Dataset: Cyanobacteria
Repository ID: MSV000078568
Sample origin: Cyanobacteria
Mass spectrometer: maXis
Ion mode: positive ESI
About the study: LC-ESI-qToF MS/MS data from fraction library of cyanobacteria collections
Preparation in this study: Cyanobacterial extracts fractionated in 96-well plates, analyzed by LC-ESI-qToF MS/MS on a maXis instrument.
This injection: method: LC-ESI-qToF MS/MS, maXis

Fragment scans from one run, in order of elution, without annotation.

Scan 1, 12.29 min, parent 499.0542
226.951 : 100 | 362.929 : 18 | 497.306 : 18 | 158.964 : 17 | 184.886 : 12 | 156.134 : 12 | 496.839 : 10 | 496.536 : 9 | 227.955 : 9 | 411.501 : 8

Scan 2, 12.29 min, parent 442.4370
275.114 : 100 | 399.259 : 99 | 315.159 : 89 | 240.965 : 70 | 288.937 : 66 | 170.087 : 63 | 251.234 : 61 | 256.061 : 60 | 440.265 : 59 | 406.230 : 56

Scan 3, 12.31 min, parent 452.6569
385.176 : 100 | 323.276 : 63 | 150.129 : 59 | 450.244 : 59 | 372.162 : 58 | 320.858 : 56 | 382.085 : 54 | 141.128 : 53 | 351.697 : 51 | 450.472 : 51

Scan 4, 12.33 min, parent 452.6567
385.178 : 100 | 318.016 : 89 | 149.021 : 84 | 450.383 : 82 | 173.079 : 79 | 140.146 : 77 | 449.479 : 75 | 385.214 : 72 | 422.944 : 72 | 404.931 : 70

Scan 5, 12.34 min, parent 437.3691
435.284 : 100 | 434.291 : 98 | 435.181 : 92 | 215.090 : 90 | 299.038 : 81 | 163.069 : 77 | 301.206 : 77 | 323.211 : 75 | 434.357 : 56 | 435.226 : 54

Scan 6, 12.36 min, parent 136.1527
121.087 : 100 | 120.076 : 39 | 93.057 : 9 | 122.085 : 8 | 91.054 : 8 | 106.065 : 8 | 107.145 : 7 | 107.071 : 7 | 134.095 : 7 | 94.061 : 6

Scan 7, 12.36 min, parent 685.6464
683.433 : 100 | 682.566 : 11 | 271.079 : 9 | 158.962 : 9 | 473.373 : 6 | 683.966 : 6 | 281.279 : 5 | 598.330 : 5 | 673.377 : 5 | 683.161 : 5

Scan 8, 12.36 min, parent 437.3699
435.295 : 100 | 254.869 : 49 | 374.275 : 49 | 371.157 : 46 | 395.117 : 46 | 184.885 : 44 | 232.979 : 44 | 226.960 : 41 | 300.977 : 41 | 373.113 : 41

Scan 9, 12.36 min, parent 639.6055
232.976 : 100 | 430.916 : 100 | 371.155 : 96 | 569.310 : 90 | 158.959 : 88 | 168.112 : 85 | 523.287 : 82 | 289.081 : 77 | 356.330 : 77 | 150.128 : 75

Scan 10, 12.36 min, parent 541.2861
539.308 : 100 | 301.064 : 92 | 539.274 : 77 | 336.930 : 74 | 494.530 : 74 | 267.972 : 60 | 506.113 : 59 | 538.173 : 57 | 125.113 : 56 | 199.000 : 52

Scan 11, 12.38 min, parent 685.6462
683.435 : 100 | 226.951 : 15 | 362.933 : 12 | 221.089 : 10 | 419.221 : 9 | 683.623 : 9 | 682.561 : 8 | 225.042 : 8 | 463.324 : 8 | 618.418 : 7

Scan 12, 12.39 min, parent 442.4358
107.048 : 100 | 311.288 : 93 | 173.081 : 89 | 311.188 : 87 | 319.149 : 84 | 399.246 : 80 | 389.702 : 78 | 165.011 : 75 | 217.939 : 73 | 372.149 : 73

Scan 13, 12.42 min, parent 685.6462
683.437 : 100 | 226.951 : 14 | 429.091 : 10 | 430.916 : 9 | 299.062 : 7 | 341.023 : 7 | 619.417 : 7 | 136.108 : 7 | 618.590 : 7 | 355.067 : 6

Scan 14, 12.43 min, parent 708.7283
495.267 : 100 | 663.456 : 71 | 551.329 : 54 | 664.456 : 40 | 439.201 : 36 | 496.271 : 35 | 552.337 : 21 | 607.398 : 21 | 226.953 : 13 | 664.507 : 12

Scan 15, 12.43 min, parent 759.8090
756.456 : 100 | 647.453 : 90 | 756.527 : 75 | 757.537 : 64 | 226.956 : 60 | 362.921 : 48 | 216.926 : 47 | 757.022 : 39 | 94.064 : 35 | 423.194 : 35

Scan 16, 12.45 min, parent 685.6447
683.434 : 100 | 226.953 : 36 | 158.963 : 15 | 265.963 : 13 | 149.045 : 13 | 362.934 : 12 | 430.089 : 10 | 619.528 : 10 | 683.541 : 9 | 685.653 : 9

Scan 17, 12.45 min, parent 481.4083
441.298 : 100 | 413.319 : 21 | 442.154 : 20 | 112.956 : 18 | 166.089 : 18 | 271.319 : 17 | 209.107 : 16 | 465.250 : 16 | 213.004 : 15 | 226.947 : 15

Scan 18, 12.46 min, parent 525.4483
522.594 : 100 | 523.601 : 62 | 184.889 : 27 | 270.318 : 21 | 312.327 : 20 | 480.513 : 16 | 166.094 : 15 | 254.286 : 14 | 268.299 : 13 | 433.163 : 13

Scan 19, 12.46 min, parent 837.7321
226.950 : 100 | 430.911 : 48 | 566.885 : 39 | 158.960 : 37 | 362.931 : 33 | 584.254 : 30 | 294.940 : 24 | 771.486 : 20 | 581.235 : 19 | 583.249 : 19

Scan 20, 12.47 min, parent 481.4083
441.297 : 100 | 478.529 : 45 | 446.796 : 44 | 393.202 : 37 | 355.723 : 36 | 438.983 : 36 | 442.302 : 35 | 463.213 : 35 | 415.201 : 34 | 461.023 : 34

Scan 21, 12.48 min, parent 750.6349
709.378 : 100 | 710.385 : 72 | 711.382 : 72 | 712.374 : 25 | 226.948 : 18 | 746.844 : 15 | 694.346 : 9 | 693.362 : 8 | 227.955 : 8 | 685.363 : 8

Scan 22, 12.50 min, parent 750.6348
709.380 : 100 | 711.377 : 62 | 710.382 : 60 | 712.378 : 20 | 693.345 : 11 | 747.842 : 7 | 266.968 : 6 | 710.482 : 6 | 270.976 : 5 | 709.489 : 4

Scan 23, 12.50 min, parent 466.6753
463.775 : 100 | 265.960 : 88 | 464.297 : 69 | 362.935 : 53 | 226.951 : 42 | 464.784 : 39 | 158.966 : 37 | 243.951 : 34 | 380.112 : 33 | 158.154 : 31

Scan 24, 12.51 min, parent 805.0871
226.952 : 100 | 362.926 : 33 | 566.883 : 25 | 430.917 : 18 | 801.546 : 16 | 498.899 : 15 | 294.934 : 12 | 333.950 : 12 | 566.404 : 12 | 256.965 : 11

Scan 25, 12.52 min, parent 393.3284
393.328 : 100 | 159.012 : 12 | 227.019 : 11 | 325.163 : 6 | 391.433 : 6 | 288.234 : 6 | 150.175 : 4 | 391.399 : 4 | 121.021 : 4 | 216.985 : 4
